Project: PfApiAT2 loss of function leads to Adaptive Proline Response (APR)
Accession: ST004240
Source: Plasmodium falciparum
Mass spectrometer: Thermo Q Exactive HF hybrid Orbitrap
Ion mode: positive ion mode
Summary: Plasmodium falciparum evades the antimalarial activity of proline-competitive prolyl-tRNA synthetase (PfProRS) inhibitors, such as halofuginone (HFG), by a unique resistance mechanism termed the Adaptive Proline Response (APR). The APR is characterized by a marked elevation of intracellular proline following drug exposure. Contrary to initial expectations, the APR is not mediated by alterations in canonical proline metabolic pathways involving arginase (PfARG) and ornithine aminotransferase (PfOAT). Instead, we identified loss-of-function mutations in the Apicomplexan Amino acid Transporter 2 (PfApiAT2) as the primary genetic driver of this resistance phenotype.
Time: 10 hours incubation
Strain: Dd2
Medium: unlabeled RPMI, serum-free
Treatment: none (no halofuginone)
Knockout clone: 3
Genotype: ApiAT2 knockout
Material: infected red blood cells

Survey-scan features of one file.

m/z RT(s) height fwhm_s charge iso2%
181.962 469 5.3e5 4 - -
90.977 469 5.3e5 3 - -
186.213 469 3.9e5 5 - -
165.988 469 2.5e5 4 - -
106.050 469 5.4e5 3 - -
332.852 469 2.2e5 5 - -
146.980 469 7.2e5 2 1 -
248.891 470 3.4e5 9 - -
121.966 470 2.1e5 10 - -
300.862 470 2.5e5 9 - -
118.065 470 7.1e5 3 - -
90.977 470 6.8e5 3 - -
196.868 470 3.0e5 4 - -
150.112 471 1.4e6 4 1 -
164.128 471 7.2e5 5 1 5
188.068 471 5.7e5 4 - -
548.348 471 3.2e5 3 1 -
180.895 471 2.9e5 4 - -
534.296 471 2.6e5 4 1 -
293.053 471 2.1e5 4 - -
172.094 472 3.6e5 4 - -
510.392 472 2.5e5 3 1 -
102.128 472 5.6e5 2 - -
278.880 472 4.3e5 10 - -
146.980 472 7.7e5 6 - -
214.098 472 2.5e5 20 - -
164.930 473 1.4e6 13 - -
146.165 473 9.7e5 8 1 -
246.170 473 6.3e5 4 - -
118.086 473 6.1e5 8 - -
186.230 473 5.0e5 21 - -
214.100 473 2.8e5 28 - -
496.340 473 2.7e5 3 1 -
175.108 473 2.6e5 3 - -
336.317 473 2.3e5 32 - -
124.087 473 8.0e5 3 - -
90.977 473 7.6e5 3 - -
118.065 474 7.2e5 2 - -
122.925 474 7.0e5 3 - -
261.182 474 2.8e5 12 - -
408.008 474 2.4e5 6 - -
386.026 475 4.8e5 6 - -
200.085 475 2.6e5 4 - -
83.060 475 6.0e5 3 - -
370.052 475 1.4e6 6 1 -
124.938 475 2.1e5 13 - -
120.102 475 5.6e5 7 - -
90.055 476 6.0e5 2 - -
262.907 476 3.6e5 10 - -
184.090 476 3.3e5 5 1 -
90.977 476 7.1e5 8 - -
392.034 476 3.9e5 6 1 -
124.087 476 8.7e5 3 - -
186.213 476 5.3e5 10 - -
90.055 477 8.2e5 3 1 -
185.115 477 2.8e5 10 - -
226.951 477 2.8e5 13 - -
186.214 477 4.7e5 11 - -
186.214 477 4.3e5 3 - -
84.911 477 3.3e5 5 - -
124.087 478 7.9e5 1 - -
90.091 478 7.8e5 2 - -
187.218 478 2.3e5 10 - -
335.046 478 2.3e5 11 - -
410.410 478 4.0e5 3 1 -
334.044 478 2.3e5 12 - -
83.060 479 5.7e5 3 - -
520.316 479 3.1e5 2 1 -
90.091 479 1.4e6 1 - -
147.076 479 7.7e5 5 - -
132.065 479 7.0e5 1 - -
368.028 479 3.2e5 4 1 -
482.360 480 4.6e5 3 - -
352.054 480 1.0e6 4 1 -
346.046 480 9.9e5 4 1 13
233.035 480 4.6e5 2 - -
374.036 480 3.3e5 4 1 -
195.080 480 2.9e5 3 - -
214.081 480 2.9e5 10 - -
124.087 480 7.6e5 1 - -
179.048 480 4.6e5 4 - -
72.081 480 2.2e5 5 - -
315.017 481 7.0e5 4 - -
327.129 481 3.1e5 3 - -
277.077 481 2.8e5 2 - -
384.394 481 5.0e5 3 1 -
300.150 482 6.6e5 7 - -
374.155 482 3.1e5 3 - -
118.065 482 7.6e5 14 - -
99.091 482 2.6e5 1 - -
130.086 482 1.2e6 1 - -
403.028 482 3.1e5 6 - -
214.100 482 2.9e5 8 - -
300.047 482 2.6e5 7 - -
568.171 482 2.2e5 4 - -
370.163 483 5.3e5 3 - -
215.089 483 2.4e5 38 - -
249.071 483 3.5e5 10 - -
302.114 483 9.5e5 5 - -
83.060 483 4.6e5 6 - -
152.036 483 2.2e5 5 - -
537.143 483 1.1e6 5 1 -
284.163 483 6.6e5 6 - -
351.057 483 4.8e5 3 - -
99.091 483 3.8e5 3 - -
281.055 483 2.7e5 7 - -
636.334 483 2.3e5 2 - -
559.123 483 2.1e5 5 - -
775.240 484 7.3e5 4 1 27
753.258 484 7.2e5 3 1 26
781.247 484 6.2e5 4 1 -
238.687 484 3.0e5 4 - -
546.190 484 2.6e5 5 - -
155.042 484 4.3e5 3 - -
715.302 484 3.3e5 2 - -
81.919 484 3.0e5 3 - -
239.529 484 2.5e5 4 - -
279.098 484 3.0e5 2 - -
106.086 484 2.8e5 3 - -
301.041 484 2.7e5 7 - -
76.039 484 5.1e5 3 - -
242.113 484 2.4e5 4 - -
543.150 485 4.7e5 6 1 -
469.196 485 3.3e5 1 - -
87.055 485 3.4e5 3 - -
131.118 485 3.2e5 5 - -
214.099 485 2.9e5 6 - -
797.221 485 2.4e5 5 - -
483.212 485 3.5e5 2 - -
144.982 486 9.2e5 2 - -
277.046 486 3.4e5 3 - -
106.086 486 6.6e5 4 - -
134.117 486 1.0e6 5 1 -
116.034 486 2.4e5 5 - -
124.087 487 1.0e6 6 - -
155.042 487 6.1e5 4 - -
320.135 487 3.6e5 1 - -
226.951 487 2.4e5 7 - -
84.081 487 1.0e6 2 - -
104.107 487 4.4e5 9 - -
315.017 487 3.7e5 3 - -
171.016 487 2.6e5 2 - -
177.024 487 2.1e5 5 - -
118.086 488 7.2e5 6 - -
158.154 488 2.7e5 24 - -
152.068 488 5.6e5 3 - -
186.213 488 3.9e5 4 - -
180.904 488 3.4e5 9 - -
144.982 488 1.6e6 3 - -
174.050 488 8.6e5 3 1 -
134.045 488 4.1e5 12 - -
356.363 488 2.5e5 4 1 -
253.079 489 1.4e6 4 1 -
232.154 489 1.0e6 4 1 -
275.061 489 4.2e5 3 - -
70.065 489 4.0e5 1 - -
157.097 490 2.5e5 5 - -
289.077 490 5.7e5 4 - -
268.069 490 5.8e5 4 - -
252.095 490 3.7e5 3 - -
230.113 491 5.6e5 3 - -
170.061 491 2.2e5 3 - -
247.118 491 2.2e5 3 - -
84.044 491 3.2e5 3 - -
151.048 492 6.3e5 5 - -
191.040 492 6.0e5 4 - -
205.082 492 7.4e5 5 1 -
152.032 492 5.3e5 2 - -
148.079 492 4.9e5 4 - -
123.081 492 4.9e5 8 - -
186.230 492 4.6e5 8 - -
101.071 492 3.5e5 6 - -
83.060 492 4.7e5 9 - -
227.064 492 2.1e5 5 - -
186.213 494 4.1e5 8 - -
76.076 494 2.9e5 4 - -
138.052 494 1.6e6 2 - -
127.050 494 4.0e5 5 - -
262.906 494 3.7e5 9 - -
332.075 495 4.1e5 6 - -
154.026 495 8.6e5 3 - -
297.079 495 8.2e5 3 - -
249.108 496 6.9e5 4 - -
176.008 496 6.7e5 4 - -
186.213 496 3.8e5 4 - -
71.069 496 1.2e6 4 - -
104.107 497 1.3e6 1 - -
116.076 497 1.2e6 5 - -
123.081 497 4.6e5 2 - -
385.128 498 2.9e5 4 - -
83.060 498 4.4e5 3 - -
249.166 498 6.2e5 8 - -
165.113 499 7.9e5 10 1 -
209.090 499 6.3e5 5 - -
123.081 499 5.7e5 3 - -
83.060 499 5.7e5 3 - -
186.213 499 5.4e5 9 - -
186.214 499 5.0e5 4 - -
225.063 499 3.6e5 2 - -
186.112 499 6.3e5 4 - -
